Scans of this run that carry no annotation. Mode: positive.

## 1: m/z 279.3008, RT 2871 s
strong (>30%): 219.1044 149.0931
medium (5-30%): 233.2592 205.1277 201.1229 191.1189 171.2079
weak (<5%): 233.0232 159.0547

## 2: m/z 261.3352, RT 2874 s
strong (>30%): 219.9732 201.2254 243.1794 215.1766 197.0226 233.1797
medium (5-30%): 237.0548 254.0851 216.2726 237.7422 159.2089

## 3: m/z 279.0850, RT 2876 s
strong (>30%): 219.1600 149.1505
medium (5-30%): 201.0868 237.9123 205.1743 233.1744 261.9121 220.2669
weak (<5%): 251.1394 273.8404 261.2103 204.8382 214.0229 194.0231 223.1166 254.9919

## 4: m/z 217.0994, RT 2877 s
strong (>30%): 175.0062
medium (5-30%): 193.0394 176.0108
weak (<5%): 152.0544 188.0414

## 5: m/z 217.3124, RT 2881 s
strong (>30%): 177.1074 175.9079
medium (5-30%): 176.0832 175.1409

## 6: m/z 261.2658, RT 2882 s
strong (>30%): 215.1846 219.9127 219.1266 173.1801 238.0040 243.2349
medium (5-30%): 233.1962 239.2421 256.0227 241.9293 192.8969

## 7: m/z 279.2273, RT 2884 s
strong (>30%): 219.1737 149.1532
medium (5-30%): 205.0758 255.9139 201.1430 233.0673 81.0589 137.1168 258.1186 223.2158 205.2386
weak (<5%): 273.9564 251.7421 222.9917 260.2733 215.0857 261.0541 194.1479 234.0846 237.0770

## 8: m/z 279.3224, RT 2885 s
strong (>30%): 219.1445 149.1276
medium (5-30%): 205.1171 201.2195 264.3058 237.1182 221.0646 210.8355
weak (<5%): 165.1169 233.0592 258.7729 237.9473 260.8981 272.9029

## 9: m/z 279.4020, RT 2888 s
strong (>30%): 219.1369 149.1274
medium (5-30%): 205.1451 255.9859 201.1122 260.8981 233.1212
weak (<5%): 250.8671 273.9293 234.0855 173.1169 243.2729

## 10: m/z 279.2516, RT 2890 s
strong (>30%): 219.1107
medium (5-30%): 149.1245 201.1265 205.0919 251.0715 233.0925
weak (<5%): 190.2105 274.1168 237.7937 255.9610 238.0192 173.1165 210.8668 163.1480

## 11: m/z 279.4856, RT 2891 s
strong (>30%): 219.0729
medium (5-30%): 149.1445 205.0814 233.1344 201.1663 204.0560
weak (<5%): 255.8832 259.7420 274.7816 237.9277

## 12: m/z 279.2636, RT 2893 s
strong (>30%): 219.1238 201.1305 149.1124
medium (5-30%): 205.1612 255.9513 219.2718 223.2001 233.0259
weak (<5%): 163.1170 237.1484 234.1170

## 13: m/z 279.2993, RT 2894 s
strong (>30%): 219.1341 149.1029
medium (5-30%): 201.0849 205.1415 201.2585 255.9333 222.9653 233.1956
weak (<5%): 257.7108 215.2108 163.1791 223.1649 260.0568 222.1796 183.2104

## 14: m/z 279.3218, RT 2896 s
strong (>30%): 219.1370 149.1566
medium (5-30%): 261.1796 205.0537 233.1637 237.9415 201.0699 256.0070
weak (<5%): 242.2107 231.0857 91.0859 238.1635

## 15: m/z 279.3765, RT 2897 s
strong (>30%): 219.1524 149.1169
medium (5-30%): 205.1768 201.0889 165.1168
weak (<5%): 255.9777 141.1165 232.9604

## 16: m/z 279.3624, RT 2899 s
strong (>30%): 219.1240 149.1548
medium (5-30%): 205.1282 201.1593 256.0239 233.1488
weak (<5%): 256.9299 250.9964 237.9339 236.1487 274.0125

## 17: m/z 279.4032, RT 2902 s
strong (>30%): 219.1171 149.0883
medium (5-30%): 205.1355 201.1815 173.2098
weak (<5%): 250.9298 233.2436 237.0227 223.2105 255.9810 238.9301 166.9608 257.2733

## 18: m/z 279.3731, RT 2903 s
strong (>30%): 219.1238
medium (5-30%): 205.1897 149.1005 201.1683
weak (<5%): 257.8044 159.0857 255.9915 223.1792

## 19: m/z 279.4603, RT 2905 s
strong (>30%): 219.1324 149.1487
medium (5-30%): 205.1317 201.1282 237.9608 255.9589
weak (<5%): 239.0233 164.8979 260.9543

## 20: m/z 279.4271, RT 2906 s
strong (>30%): 219.1114 149.0990
medium (5-30%): 205.1380 201.0416 261.1254 223.1329 204.8635 237.9919
weak (<5%): 255.9603 201.2013 237.2733 250.9281

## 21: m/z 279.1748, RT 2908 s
strong (>30%): 219.1078 149.0729
medium (5-30%): 201.2019 205.1467 252.1176 250.9880 255.9588 238.0378
weak (<5%): 237.1794 253.9920 243.1789 223.1166

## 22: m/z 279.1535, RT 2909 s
strong (>30%): 219.1171 149.1203
medium (5-30%): 201.1743 205.0722 255.9857 250.0324 173.1971 261.2444 233.2083 250.8982
weak (<5%): 256.9319 255.0543

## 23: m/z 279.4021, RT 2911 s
strong (>30%): 219.1203 201.1000
medium (5-30%): 149.0697 205.1781 241.0545 204.8916 250.9398 220.0675
weak (<5%): 141.1168 261.0228

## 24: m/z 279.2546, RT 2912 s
strong (>30%): 219.1325 149.1324
medium (5-30%): 205.1165 201.1968 255.9842
weak (<5%): 237.9458 251.1160 232.8358 223.0857

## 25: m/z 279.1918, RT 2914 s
strong (>30%): 219.1263 149.1088
medium (5-30%): 261.1481 205.1170 233.2264 256.1105
weak (<5%): 201.1767 238.9922 200.8984 237.0545 250.9917

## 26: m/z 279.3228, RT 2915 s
strong (>30%): 219.1393
medium (5-30%): 149.1067 201.1341 205.1121 233.1443 255.9153
weak (<5%): 221.0543 261.0234

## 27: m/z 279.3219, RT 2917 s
strong (>30%): 219.1438 149.1234
medium (5-30%): 201.1531 205.1480 250.9278
weak (<5%): 189.0859 275.0233 268.8984 191.1749 261.2294 255.9860

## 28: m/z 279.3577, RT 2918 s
strong (>30%): 219.1346
medium (5-30%): 205.1156 149.1603 250.9793 201.1091 233.1290 204.7823
weak (<5%): 222.2601 221.1171 238.0114

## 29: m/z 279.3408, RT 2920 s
strong (>30%): 219.0975 149.1385
medium (5-30%): 205.1149 201.0853 255.8374 233.1483
weak (<5%): 261.3048

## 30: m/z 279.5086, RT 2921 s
strong (>30%): 219.1438 149.1172
medium (5-30%): 201.1381 205.1322 250.9921
weak (<5%): 139.1483 257.9290 202.0855 261.9919 238.0104

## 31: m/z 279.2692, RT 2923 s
strong (>30%): 219.1103 149.1216
medium (5-30%): 205.1404 201.1229
weak (<5%): 255.9566 260.9543 249.9922 263.2746

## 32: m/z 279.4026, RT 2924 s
strong (>30%): 219.0886 149.1101
medium (5-30%): 205.0573 201.1703 261.2734 179.1794 251.2422
weak (<5%): 189.2201 255.9570 277.2167 276.9605 263.2739 236.9296 203.8664 222.2729 191.0858 187.1168 264.1809 223.1791

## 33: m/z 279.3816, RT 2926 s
strong (>30%): 219.1646 149.0777
medium (5-30%): 205.0796 201.0925 204.8083 250.9845 255.9803
weak (<5%): 238.0144 205.2334 242.1793 221.0547 251.2290 257.0854 232.0276

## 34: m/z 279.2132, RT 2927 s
strong (>30%): 219.1498 149.1298 205.1153
medium (5-30%): 266.9918 255.0367 201.0332
weak (<5%): 251.0184 237.9919 274.2051 275.8978 257.9288 237.1168 197.2415 159.1482 198.9611 191.1483

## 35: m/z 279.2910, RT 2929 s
strong (>30%): 219.1151 149.1378
medium (5-30%): 205.1826 201.1621 250.9322
weak (<5%): 167.0233 270.2186

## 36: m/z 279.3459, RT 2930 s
strong (>30%): 219.1368 149.1327
medium (5-30%): 205.1640 201.1136
weak (<5%): 257.1209 268.8452 181.0232 270.0313 167.2108

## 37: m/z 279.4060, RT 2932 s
strong (>30%): 219.1474 149.0795 205.1338
medium (5-30%): 201.1045 165.0385 250.9663 243.2364 191.1215 223.0857
weak (<5%): 141.1483

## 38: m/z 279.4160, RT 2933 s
strong (>30%): 219.1324 149.1030 205.1274
medium (5-30%): 201.0982
weak (<5%): 259.7421 191.0603 173.2108 237.9607 250.9345 274.0233 203.2105 201.2289

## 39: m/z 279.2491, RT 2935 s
strong (>30%): 219.1667 149.1374 205.1365
medium (5-30%): 266.8082 218.0544 201.1138 255.9918 251.0649
weak (<5%): 262.8986

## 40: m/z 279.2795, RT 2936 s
strong (>30%): 219.1307 201.1173 149.1238
medium (5-30%): 205.1617 250.8494
weak (<5%): 261.2421 255.9299 191.1449 165.9610 207.1168 159.1794

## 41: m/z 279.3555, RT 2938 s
strong (>30%): 219.1411 149.1273
medium (5-30%): 201.1291 205.1128 255.9596 277.0546 250.9643 223.2090 238.0456 221.0544
weak (<5%): 220.0750 147.1482 215.2157 261.2417 167.1797 251.1071

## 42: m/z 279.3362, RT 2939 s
strong (>30%): 219.0987 205.1322 149.1243
medium (5-30%): 201.1811 250.9516
weak (<5%): 237.8982 181.0854 191.1828 276.9603 159.0235

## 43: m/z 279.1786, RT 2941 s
strong (>30%): 219.1346 149.1383 205.1387
medium (5-30%): 201.0908 232.2108
weak (<5%): 223.1796 131.1467 197.0544 237.8675 251.1351 253.2418 261.0233 115.1484 181.2107 191.1483

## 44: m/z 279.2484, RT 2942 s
strong (>30%): 219.1468 149.1402 201.0908
medium (5-30%): 205.1191 250.9417 253.1828 173.1748
weak (<5%): 223.1795

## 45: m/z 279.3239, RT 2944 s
strong (>30%): 219.1065 149.1055
medium (5-30%): 205.1268 201.1701 256.0583 260.0859 268.8984 250.9832
weak (<5%): 250.0231 220.0857 243.2511 238.0540

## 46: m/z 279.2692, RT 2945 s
strong (>30%): 219.1012 149.1327
medium (5-30%): 205.1591 201.1279 251.0245
weak (<5%): 223.2009 243.1792 173.1541 191.1176

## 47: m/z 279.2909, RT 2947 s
strong (>30%): 219.1133 149.1327
medium (5-30%): 205.0790 201.1290 223.1223 205.2569
weak (<5%): 255.9362 250.9771 274.0545 252.8044

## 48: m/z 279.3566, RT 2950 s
strong (>30%): 219.1299 149.1106
medium (5-30%): 205.1223 201.0718
weak (<5%): 250.9950 223.1677 256.0233 233.2108 224.0228 260.1523

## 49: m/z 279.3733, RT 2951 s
strong (>30%): 219.1228 149.0623
medium (5-30%): 201.1183 205.1297
weak (<5%): 251.0451 237.2731

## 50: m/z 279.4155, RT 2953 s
strong (>30%): 219.1355 149.1220
medium (5-30%): 205.1238 201.1113
weak (<5%): 250.9310 256.9296 255.9779 275.9920 223.0857 173.0855 261.2108

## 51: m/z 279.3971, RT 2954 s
strong (>30%): 219.1067 149.0941
medium (5-30%): 205.1001 201.1415 250.9641 237.8990
weak (<5%): 251.9609 173.1333 261.1550

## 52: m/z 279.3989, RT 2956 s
strong (>30%): 219.1087
medium (5-30%): 149.1104 205.1410 201.1021 255.9872
weak (<5%): 247.0855

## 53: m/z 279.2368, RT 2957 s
strong (>30%): 149.1155 219.1362
medium (5-30%): 205.0871 201.0980 187.2106 237.1795 250.9295
weak (<5%): 273.8803 237.9288 233.1793 261.9921 199.2107 191.0541 177.1485 261.2104

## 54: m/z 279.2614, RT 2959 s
strong (>30%): 219.1134 149.1552
medium (5-30%): 201.0894 205.1719
weak (<5%): 255.7733 238.0855 250.9413 173.0544 194.1484 234.9609 165.0545

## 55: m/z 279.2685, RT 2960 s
strong (>30%): 219.0881 149.1419
medium (5-30%): 201.0921 205.1438 250.9838 256.0103
weak (<5%): 198.9921 167.0742 220.0230

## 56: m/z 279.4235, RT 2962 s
strong (>30%): 219.1372 149.1348 205.1359
medium (5-30%): 201.1297 256.0857
weak (<5%): 268.1181 247.2418 191.0545 236.8667 263.1483 250.8462

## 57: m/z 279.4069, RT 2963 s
strong (>30%): 219.0984 149.1080 201.0922
medium (5-30%): 205.0979
weak (<5%): 223.0857 233.0857 251.0178

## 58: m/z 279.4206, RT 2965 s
strong (>30%): 219.1298 149.1373 204.9751
medium (5-30%): 205.2022 201.1288 250.8982
weak (<5%): 220.1797 256.0613 235.1786

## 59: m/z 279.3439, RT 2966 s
strong (>30%): 219.0987
medium (5-30%): 149.1388 205.1446 201.1795
weak (<5%): 191.1548 238.1295 206.1483 223.0736

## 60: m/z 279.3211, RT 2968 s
strong (>30%): 219.1252 149.1015 205.1296
medium (5-30%): 201.1033 191.2107 250.9991
weak (<5%): 164.8981 215.1481

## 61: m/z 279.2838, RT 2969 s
strong (>30%): 219.1513 149.1259
medium (5-30%): 205.1026 201.0914
weak (<5%): 255.8438 251.2113 201.2087 167.0297 261.7516 269.0238 273.9299 236.0854 195.1120

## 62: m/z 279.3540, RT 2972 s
strong (>30%): 219.1019 149.1202
medium (5-30%): 205.1210 201.1481 223.1273
weak (<5%): 173.1481 95.0232 177.0856 251.0611

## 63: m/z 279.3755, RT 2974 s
strong (>30%): 219.1156 149.1360
medium (5-30%): 201.1295 262.1035 250.9514 205.1882 191.2257 261.8836 255.9380

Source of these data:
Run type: blank
Method: positive mode, ion trap
Title: C.lacinia e T. diversifolia
